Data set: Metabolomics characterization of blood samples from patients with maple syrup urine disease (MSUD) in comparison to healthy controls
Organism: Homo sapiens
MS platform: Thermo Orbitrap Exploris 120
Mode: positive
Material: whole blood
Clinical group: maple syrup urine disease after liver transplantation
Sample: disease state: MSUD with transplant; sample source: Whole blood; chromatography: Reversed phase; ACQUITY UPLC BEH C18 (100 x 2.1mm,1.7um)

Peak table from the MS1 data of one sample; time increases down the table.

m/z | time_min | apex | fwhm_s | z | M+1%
187.1917 | 0.44 | 2.1e5 | 4 | - | -
284.9382 | 0.44 | 2.0e5 | 1 | - | -
170.9577 | 0.44 | 1.4e5 | 1 | - | -
368.8602 | 0.44 | 1.4e5 | 1 | - | -
270.9580 | 0.44 | 1.2e5 | 1 | - | -
502.8345 | 0.44 | 8.8e5 | 1 | - | -
518.8092 | 0.44 | 8.7e5 | 1 | - | -
434.8498 | 0.44 | 6.6e5 | 1 | - | -
366.8623 | 0.44 | 5.9e5 | 2 | - | -
334.9108 | 0.44 | 5.4e5 | 2 | 1 | 34
418.8729 | 0.44 | 5.3e5 | 1 | - | -
586.7975 | 0.44 | 5.2e5 | 1 | - | -
486.8604 | 0.44 | 4.8e5 | 1 | - | -
570.8226 | 0.44 | 4.6e5 | 1 | - | -
450.8242 | 0.44 | 4.5e5 | 1 | - | -
534.7865 | 0.44 | 4.5e5 | 1 | - | -
654.7844 | 0.44 | 4.3e5 | 1 | - | -
204.9570 | 0.44 | 4.3e5 | 2 | - | -
520.8063 | 0.44 | 4.1e5 | 1 | - | -
602.7728 | 0.44 | 3.8e5 | 1 | - | -
282.9011 | 0.44 | 3.8e5 | 1 | - | -
504.8318 | 0.44 | 3.8e5 | 1 | - | -
220.9345 | 0.44 | 3.6e5 | 2 | - | -
154.9802 | 0.44 | 2.9e5 | 2 | - | -
152.9471 | 0.44 | 2.7e5 | 2 | - | -
402.8984 | 0.44 | 2.6e5 | 1 | - | -
318.9373 | 0.44 | 2.6e5 | 1 | - | -
352.8824 | 0.44 | 2.6e5 | 1 | - | -
638.8099 | 0.44 | 2.5e5 | 1 | - | -
272.9445 | 0.44 | 2.2e5 | 2 | - | -
420.8704 | 0.44 | 2.1e5 | 1 | - | -
436.8471 | 0.44 | 2.0e5 | 1 | - | -
470.8862 | 0.44 | 2.0e5 | 1 | - | -
136.9697 | 0.44 | 1.8e5 | 1 | - | -
536.7837 | 0.44 | 1.8e5 | 1 | - | -
554.8479 | 0.44 | 1.7e5 | 1 | - | -
351.8862 | 0.44 | 1.7e5 | 1 | - | -
168.9210 | 0.44 | 1.7e5 | 1 | - | -
550.7633 | 0.44 | 1.6e5 | 1 | - | -
218.1863 | 0.44 | 1.2e5 | 3 | - | -
